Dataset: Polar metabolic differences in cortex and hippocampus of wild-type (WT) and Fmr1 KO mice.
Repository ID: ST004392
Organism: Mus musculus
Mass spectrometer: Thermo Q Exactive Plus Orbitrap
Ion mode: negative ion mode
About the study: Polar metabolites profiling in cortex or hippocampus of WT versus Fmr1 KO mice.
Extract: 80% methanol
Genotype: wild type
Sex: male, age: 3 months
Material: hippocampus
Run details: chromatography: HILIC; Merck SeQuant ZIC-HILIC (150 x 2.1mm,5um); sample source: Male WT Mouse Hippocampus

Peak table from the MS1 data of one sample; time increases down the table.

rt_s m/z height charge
295 166.011 1.3e5 -
295 433.106 1.3e5 1
295 131.035 1.2e5 -
295 122.024 5.7e4 -
296 327.024 3.2e5 -
296 135.044 2.5e5 -
296 180.033 2.5e5 -
296 110.024 2.1e5 -
296 163.039 1.8e5 -
296 111.015 1.3e5 -
296 173.045 9.8e4 -
296 141.091 6.9e4 -
296 460.176 5.6e4 -
298 112.016 1.7e5 -
298 329.021 1.4e5 1
298 79.956 1.2e5 -
298 709.688 8.0e4 -
298 100.039 6.1e4 -
299 84.950 3.3e5 -
299 219.175 1.9e5 -
299 180.021 1.7e5 -
299 179.016 1.4e5 -
299 443.075 1.2e5 1
299 426.124 1.1e5 -
299 133.050 7.5e4 -
299 137.060 5.4e4 -
299 433.074 5.0e4 -
300 422.088 2.6e5 -
300 245.078 1.5e5 1
300 150.022 1.3e5 -
300 150.066 9.9e4 -
300 82.040 9.5e4 -
300 81.044 6.8e4 -
300 124.050 6.7e4 -
300 108.019 6.4e4 -
300 116.927 6.3e4 -
300 94.028 4.9e4 -
302 76.969 4.3e5 -
302 215.128 8.0e4 -
302 278.072 7.2e4 -
302 102.000 5.9e4 -
302 144.110 5.0e4 -
302 401.083 2.7e5 -
302 279.068 2.4e5 1
302 572.115 7.6e4 -
303 156.066 1.8e5 -
303 89.031 1.5e5 -
303 89.013 1.4e5 -
303 167.034 8.9e4 -
303 217.052 6.8e4 -
303 173.092 6.0e4 -
303 84.008 5.3e4 -
305 201.057 3.7e5 -
305 333.094 1.4e5 1
305 187.032 9.0e4 -
305 771.933 6.9e4 -
305 151.039 6.4e4 -
305 402.086 5.6e4 -
305 425.014 5.8e4 1
306 404.131 1.1e5 -
306 178.024 1.1e5 -
306 116.070 5.2e4 -
306 111.008 4.9e4 -
308 379.101 5.5e5 -
308 229.052 2.2e5 -
308 178.010 1.4e5 -
308 178.011 9.6e4 -
308 102.000 6.3e4 -
308 101.944 6.2e4 -
309 88.995 3.3e5 -
309 437.068 2.8e5 -
309 88.039 1.3e5 -
309 200.061 9.4e4 -
309 89.036 6.6e4 -
309 155.107 6.2e4 -
309 436.071 7.3e4 -
310 89.031 3.6e5 -
310 135.024 1.5e5 -
310 302.105 6.4e4 -
310 96.976 5.2e4 -
310 168.049 5.0e4 -
312 71.012 4.2e5 -
312 328.045 3.8e5 1
312 136.027 3.5e5 -
312 343.095 1.1e5 1
312 380.105 7.8e4 1
312 117.035 6.9e4 -
312 206.163 6.4e4 -
312 135.080 5.5e4 -
312 267.233 5.0e4 -
313 107.035 2.6e5 -
313 203.103 1.8e5 -
313 172.986 1.1e5 -
313 148.050 8.5e4 -
313 163.061 5.9e4 -
313 604.788 5.7e4 -
313 281.114 5.6e4 -
313 134.035 5.3e4 -
315 83.024 1.9e5 -
315 132.056 1.5e5 -
315 346.119 1.2e5 -
315 223.028 1.1e5 -
315 95.979 1.0e5 -
315 137.034 8.0e4 -
315 120.055 7.9e4 -
315 185.118 7.4e4 -
315 330.131 7.1e4 1
315 772.434 5.7e4 -
315 315.034 5.5e4 -
315 231.068 5.3e4 -
316 350.109 4.2e5 1
316 226.083 1.4e5 1
316 199.072 1.2e5 -
316 169.097 1.2e5 -
316 281.126 8.9e4 1
317 187.031 3.1e5 -
317 258.079 2.6e5 -
317 329.037 1.3e5 -
317 309.026 9.1e4 1
317 72.992 8.9e4 -
317 257.083 7.1e4 -
317 213.008 6.7e4 -
318 364.107 8.0e4 -
318 448.127 5.4e4 -
319 271.975 1.2e5 -
319 360.072 1.1e5 -
319 101.023 1.0e5 -
319 287.022 9.2e4 -
319 760.514 6.1e4 -
319 162.022 6.1e4 -
319 117.054 5.0e4 -
320 223.039 2.7e5 -
320 269.979 2.1e5 -
320 187.014 1.2e5 -
320 91.029 1.2e5 -
320 74.023 1.1e5 -
320 215.036 8.7e4 -
322 89.017 5.0e5 -
322 239.140 1.2e5 -
322 92.031 1.1e5 -
322 287.990 1.0e5 -
322 229.083 8.2e4 -
322 290.082 6.7e4 -
322 231.048 6.2e4 -
322 496.168 5.5e4 -
322 255.223 5.3e4 -
322 227.165 5.2e4 -
322 683.216 4.9e4 -
323 288.986 3.6e5 -
323 251.071 2.1e5 1
323 217.035 1.4e5 -
323 187.124 1.2e5 -
323 202.108 9.8e4 -
323 289.986 8.0e4 -
323 288.041 6.1e4 -
323 362.139 5.6e4 -
324 425.094 1.7e5 1
324 461.079 1.7e5 -
324 289.037 1.7e5 1
324 114.023 1.4e5 -
324 186.036 1.2e5 -
324 146.024 9.5e4 -
324 244.130 8.7e4 -
324 315.101 7.1e4 1
324 294.993 6.3e4 -
324 387.077 5.5e4 -
326 131.090 6.1e5 -
326 342.567 3.4e5 -
326 291.089 1.7e5 1
326 358.093 9.8e4 -
327 131.035 6.3e5 -
327 293.034 6.0e5 -
327 134.046 4.4e5 -
327 222.011 3.7e5 -
327 172.061 2.9e5 -
327 192.997 2.7e5 -
327 298.990 2.0e5 -
327 173.081 1.5e5 -
327 925.718 1.4e5 -
327 225.088 1.2e5 -
327 161.045 1.1e5 -
327 306.058 1.0e5 -
327 228.089 9.0e4 -
327 372.105 8.8e4 -
327 230.104 7.8e4 -
327 260.083 6.9e4 -
328 688.144 6.6e4 -
329 115.020 6.3e5 -
329 193.071 3.0e5 -
329 364.095 2.3e5 -
329 97.149 9.2e4 -
329 272.972 8.0e4 -
329 371.047 7.0e4 -
329 307.080 6.3e4 -
329 239.087 5.9e4 -
330 187.032 5.5e5 -
330 261.079 1.7e5 -
330 343.069 1.2e5 2
330 231.049 5.6e4 -
330 428.143 5.3e4 -
332 687.145 2.1e5 -
332 179.988 1.7e5 -
332 192.001 7.4e4 -
332 232.087 9.2e4 -
333 233.083 2.8e5 -
333 88.998 2.6e5 -
333 73.028 1.9e5 -
333 201.113 1.1e5 -
333 135.065 9.9e4 -
333 243.124 4.9e4 -
334 709.019 1.8e5 -
334 738.271 1.8e5 -
334 470.189 1.7e5 -
334 279.233 6.1e4 -
334 492.171 5.7e4 -
336 281.089 1.5e5 -
336 931.998 1.3e5 -
336 485.164 9.3e4 -
336 173.092 7.7e4 -
336 246.067 7.4e4 -
336 460.083 4.9e4 -
336 235.039 1.8e5 1
337 222.011 1.7e5 -
337 260.096 6.2e4 -
339 89.032 4.7e5 -
339 247.063 2.6e5 1
339 498.342 8.5e4 -
339 932.498 8.5e4 -
339 357.105 8.0e4 -
339 266.090 7.4e4 -
339 89.038 7.3e4 -
339 306.058 6.4e4 -
339 267.023 6.2e4 -
339 182.118 5.7e4 -
339 268.061 5.6e4 -
339 161.008 5.1e4 -
339 307.105 1.8e5 -
340 107.035 4.7e5 -
340 109.039 4.1e5 -
340 83.024 3.9e5 -
340 120.055 1.6e5 -
340 171.066 1.4e5 -
340 159.066 1.3e5 -
340 118.040 1.1e5 -
340 287.125 8.4e4 -
340 363.062 6.3e4 -
340 231.098 8.7e4 -
341 267.050 1.3e5 -
341 305.030 1.1e5 -
341 886.554 7.3e4 -
341 135.038 6.9e4 -
341 208.072 5.4e4 -
341 230.114 5.2e4 -
342 590.195 1.1e5 -
343 131.034 2.0e5 -
343 573.111 1.1e5 -
343 919.487 9.5e4 -
343 266.934 9.1e4 -
343 268.061 8.0e4 -
343 739.274 5.8e4 -
343 390.134 6.1e4 -
344 135.035 1.7e5 -
344 116.070 1.3e5 -
344 916.473 1.1e5 -
344 93.027 6.3e4 -
344 163.075 5.8e4 -
344 213.078 5.8e4 -
344 247.093 4.9e4 -
345 337.087 5.2e4 -
346 129.018 5.4e5 -
346 218.086 2.7e5 1
346 803.236 2.4e5 1
346 135.024 2.0e5 -
346 135.036 2.0e5 -
346 505.173 1.5e5 -
346 196.072 1.3e5 -
346 544.144 1.2e5 -
346 185.154 8.4e4 -
346 185.117 6.8e4 -
346 170.020 6.6e4 -
346 135.081 5.6e4 -
346 235.170 5.6e4 -
346 138.019 5.1e4 -
347 136.027 3.9e5 -
347 89.031 2.0e5 -
347 331.073 1.6e5 -
347 270.081 1.3e5 -
347 542.144 1.3e5 -
347 834.531 1.2e5 1
347 161.045 6.9e4 -
347 238.095 5.4e4 -
347 322.114 4.5e5 -
347 308.081 1.8e5 1
349 129.038 3.8e5 -
349 176.056 1.2e5 -
349 267.032 1.1e5 -
349 280.086 5.6e4 -
349 97.149 5.0e4 -
349 351.056 4.9e4 -
349 357.089 5.8e5 -
349 396.116 2.8e5 -
349 267.054 2.8e5 -
349 267.105 9.1e4 -
349 267.037 8.1e4 -
349 603.784 6.1e4 -
350 129.018 6.2e5 -
350 267.062 6.0e5 -
350 237.091 6.0e5 -
350 478.162 1.7e5 -
350 323.118 8.2e4 -
350 108.019 6.1e4 -
351 76.969 5.4e5 -
351 135.025 1.6e5 -
351 145.051 1.5e5 -
351 149.046 1.4e5 -
351 88.996 1.3e5 -
351 182.048 1.2e5 -
351 148.050 8.3e4 -
351 916.975 7.3e4 -
351 110.999 5.1e4 -
351 175.061 4.9e4 -
352 543.140 4.7e5 -
352 267.097 1.1e5 -
353 89.031 1.5e5 -
353 268.061 9.1e4 -
353 159.092 5.4e4 -
354 247.046 1.4e5 -
354 135.025 1.2e5 -
354 150.038 9.7e4 -
354 244.094 8.8e4 -
354 142.065 6.4e4 -
354 365.050 5.3e4 -
354 598.150 5.2e4 -
354 455.153 6.6e4 -
356 111.019 5.2e5 -
356 155.009 5.0e5 -
356 253.050 2.7e5 1
356 352.051 2.2e5 -
356 293.070 8.3e4 -
356 250.068 8.0e4 -
356 139.050 6.8e4 -
356 146.965 6.1e4 -
356 267.114 5.7e4 -
357 107.035 2.4e5 -
357 116.049 2.1e5 -
357 931.998 8.3e4 -
357 319.097 8.2e4 -
357 100.039 7.1e4 -
357 267.122 5.5e4 -
357 204.079 4.9e4 -
357 404.121 6.8e4 1
358 788.545 5.7e4 -
360 236.005 3.2e5 -
360 208.028 1.5e5 -
360 131.009 9.9e4 -
360 96.976 7.5e4 -
360 253.031 6.2e4 -
360 130.050 5.5e4 -
360 453.103 2.3e5 1
361 144.029 3.8e5 -
361 116.049 2.0e5 -
361 467.086 6.4e4 -
361 418.129 6.0e4 1
361 447.210 6.0e4 -
362 305.081 1.2e5 -
363 94.037 1.3e5 -
363 169.061 1.2e5 -
363 182.012 6.6e4 -
363 477.135 5.4e4 -
363 283.078 8.9e4 -
364 142.997 2.7e5 -
364 136.039 1.9e5 -
364 155.082 1.8e5 -
364 127.050 9.3e4 -
364 493.146 5.6e4 -
364 475.085 4.9e4 -
366 109.039 2.9e5 -
366 78.958 1.8e5 -
366 145.061 1.5e5 -
366 89.014 1.1e5 -
366 225.064 9.8e4 1
366 125.071 9.1e4 -
366 148.051 6.0e4 -
366 84.044 6.0e4 -
366 124.050 5.2e4 -
367 144.029 5.5e5 -
367 121.040 3.7e5 -
367 126.018 3.6e5 -
367 140.985 1.7e5 -
367 320.062 9.2e4 1
367 154.050 5.8e4 -
367 134.035 5.3e4 -
367 105.045 4.9e4 -
367 230.103 5.4e4 -
369 126.994 1.5e5 -
369 192.033 1.1e5 -
369 336.057 1.1e5 1
369 393.072 7.5e4 1
369 243.146 7.1e4 1
369 379.100 6.8e4 1
